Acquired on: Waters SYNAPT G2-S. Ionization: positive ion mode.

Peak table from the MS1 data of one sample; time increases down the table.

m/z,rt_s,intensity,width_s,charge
715.7838,721,2.1e3,34,-
750.4805,721,1.7e3,70,-
654.4137,721,1.5e3,37,-
835.5350,725,3.0e3,25,-
670.4239,725,2.8e3,20,-
684.4228,725,2.6e3,29,-
711.4571,725,2.6e3,29,-
788.5029,725,2.4e3,66,-
827.5226,725,2.3e3,54,-
794.3268,725,2.3e3,32,-
840.5252,725,2.3e3,17,-
713.4608,725,2.2e3,42,-
724.4416,725,2.2e3,37,-
715.4663,725,1.9e3,29,-
777.4869,725,1.7e3,53,-
773.9888,725,1.6e3,70,-
679.9264,725,1.5e3,32,-
672.4259,729,2.6e3,49,-
676.4208,729,2.4e3,42,-
697.4315,729,2.3e3,53,-
807.5144,729,2.1e3,46,-
771.4962,729,2.0e3,42,-
711.2748,729,1.8e3,32,-
763.4964,729,1.7e3,20,-
776.4807,729,1.7e3,24,-
759.4870,733,2.5e3,29,-
799.4971,733,2.2e3,66,-
710.4583,737,3.1e3,54,-
718.9486,737,2.2e3,17,-
661.4129,737,1.7e3,37,-
704.1056,737,1.6e3,32,-
701.4487,741,2.7e3,17,-
766.4767,741,2.5e3,34,-
699.4304,741,2.1e3,46,-
681.4227,741,1.9e3,20,-
726.9640,741,1.7e3,46,-
838.5385,741,1.5e3,25,-
814.5246,746,2.6e3,37,-
719.4653,746,2.5e3,75,-
679.4223,746,2.4e3,37,-
711.4451,746,2.3e3,37,-
731.4705,746,2.0e3,49,-
756.8065,746,1.7e3,32,-
832.5247,746,1.6e3,62,-
728.4538,749,2.5e3,41,-
849.5533,749,2.4e3,66,-
696.4302,749,2.1e3,29,-
703.4542,749,1.6e3,49,-
170.0961,754,3.8e3,170,-
717.4541,754,3.3e3,25,-
801.5079,754,2.9e3,61,-
769.4767,754,2.8e3,36,-
819.5122,754,2.4e3,46,-
724.4696,754,2.4e3,49,-
748.4680,754,2.2e3,25,-
775.4784,754,2.2e3,25,-
821.5191,754,2.1e3,20,-
736.4756,754,2.0e3,37,-
759.9726,754,2.0e3,32,-
805.5216,754,1.8e3,20,-
744.4541,754,1.7e3,37,-
738.9678,754,1.7e3,25,-
744.4781,758,2.6e3,53,-
762.4961,758,2.1e3,37,-
742.8083,758,2.0e3,53,-
790.5071,758,2.0e3,29,-
759.9003,758,1.2e3,20,-
802.5263,761,3.0e3,41,-
734.4688,761,2.7e3,70,-
719.4508,761,2.5e3,24,-
757.4814,761,2.0e3,32,-
692.4520,761,1.7e3,29,-
796.4996,761,1.7e3,20,-
173.0783,761,1.6e3,66,-
819.5308,761,1.4e3,49,-
711.4538,766,2.9e3,42,-
759.4730,766,2.8e3,44,-
810.5278,766,1.7e3,34,-
749.3162,766,1.5e3,34,-
681.4321,766,1.5e3,29,-
793.5075,766,1.5e3,37,-
842.5308,766,1.5e3,22,-
812.5114,766,1.2e3,29,-
745.4763,770,2.1e3,29,-
723.4700,770,1.7e3,20,-
831.5376,770,1.4e3,53,-
759.4935,770,1.2e3,32,-
781.4996,775,3.0e3,61,-
818.5234,775,1.8e3,62,-
767.4964,778,1.9e3,29,-
824.5603,783,2.9e3,29,-
748.4767,783,2.2e3,17,-
784.5804,787,1.7e3,29,-
708.4397,790,1.9e3,34,-
229.1405,799,3.2e3,75,-
217.1041,799,2.8e3,99,-
756.4720,804,3.2e3,29,-
111.9683,816,3.7e3,32,-
100.9319,816,1.6e3,15,-
127.9791,816,1.2e3,20,-
116.9745,819,1.2e3,15,-
156.8899,824,3.0e3,20,-
197.9151,824,2.0e3,20,-
215.8881,824,1.7e3,20,-
243.8836,824,1.6e3,24,-
196.8858,824,1.1e3,33,-
200.8563,824,1.1e3,17,-
102.0131,824,8.6e2,64,-
217.8856,824,7.9e2,17,-
193.1319,824,7.3e2,17,-
239.8936,824,4.8e2,25,-
201.8638,824,4.3e2,49,-
282.2217,824,3.6e2,36,-
179.0632,828,4.6e2,53,-
172.9767,832,1.7e3,69,-
145.9297,832,4.9e2,36,-
186.9561,832,3.7e2,33,-
158.9612,836,3.7e3,60,1
217.8594,836,1.9e3,53,-
135.9919,836,1.3e3,60,-
303.8821,836,1.2e3,51,-
219.9313,836,9.3e2,25,-
295.8351,836,7.9e2,41,-
173.8690,836,7.9e2,25,-
136.4625,836,6.8e2,28,-
149.9549,836,6.0e2,36,-
408.7869,836,5.8e2,28,-
209.9470,836,5.7e2,28,-
402.8067,836,4.0e2,36,-
226.3921,836,3.9e2,48,-
318.7916,836,3.3e2,36,-
396.7912,836,3.1e2,56,-
305.8589,836,2.2e2,28,-
262.8566,841,3.1e3,44,1
227.8822,841,8.3e2,16,-
412.7649,841,8.3e2,15,-
177.9014,841,8.3e2,72,-
187.4060,841,7.1e2,23,-
104.9581,841,6.6e2,23,-
251.9043,841,6.2e2,40,-
392.8128,841,5.9e2,44,-
292.8599,841,5.8e2,20,-
215.9044,841,5.1e2,25,-
280.8665,841,4.5e2,40,-
373.8156,841,4.2e2,48,-
112.9766,841,3.5e2,33,-
329.8410,841,3.3e2,23,-
382.8391,841,3.2e2,20,-
216.8733,841,2.9e2,28,-
169.9558,841,2.4e2,20,-
172.8618,844,1.1e3,48,-
260.8624,844,7.9e2,36,-
453.7824,844,7.5e2,32,-
206.9478,844,6.1e2,40,-
196.4107,844,5.4e2,20,-
355.8028,844,4.0e2,40,-
220.9230,844,3.8e2,23,-
313.8440,844,3.5e2,28,-
122.9694,844,3.1e2,36,-
244.8980,844,2.5e2,32,-
329.8104,844,2.0e2,25,-
116.9271,844,2.0e2,20,-
411.7543,848,1.3e3,33,-
185.9278,848,7.9e2,36,-
182.9305,848,5.5e2,15,-
414.2699,848,3.9e2,32,-
248.3576,848,3.2e2,20,-
226.3960,848,3.1e2,43,-
259.8666,848,2.8e2,40,-
238.9344,852,5.4e2,33,-
168.9251,852,4.9e2,53,-
226.8943,852,3.6e2,56,-
256.8827,852,3.4e2,28,-
192.9233,852,3.4e2,36,-
288.8623,852,2.3e2,28,-
264.3436,852,2.2e2,43,-
180.8909,852,2.1e2,40,-
249.8888,852,2.0e2,36,-
348.8860,856,8.7e2,36,-
237.9395,856,8.6e2,51,-
276.8808,856,4.0e2,40,-
464.7416,856,3.7e2,48,-
379.7822,856,3.6e2,40,-
285.8793,856,2.5e2,23,-
191.9313,861,1.4e3,48,-
248.9007,861,4.2e2,32,-
278.8406,861,3.2e2,33,-
190.8706,861,2.7e2,51,-
115.9393,861,2.6e2,56,-
197.9072,864,8.6e2,64,-
210.9379,864,6.8e2,31,-
325.8604,864,3.6e2,28,-
373.8081,864,3.0e2,28,-
115.9740,864,2.9e2,25,-
229.8791,864,1.9e2,23,-
259.8552,869,3.2e2,48,-
253.8517,869,2.4e2,28,-
194.9267,872,4.6e2,59,-
189.9368,872,2.0e2,33,-
221.9113,872,1.6e2,33,-
270.9087,876,1.2e3,44,-
192.9357,876,5.4e2,20,-
134.9426,876,3.0e2,15,-
453.7876,880,2.4e2,25,-
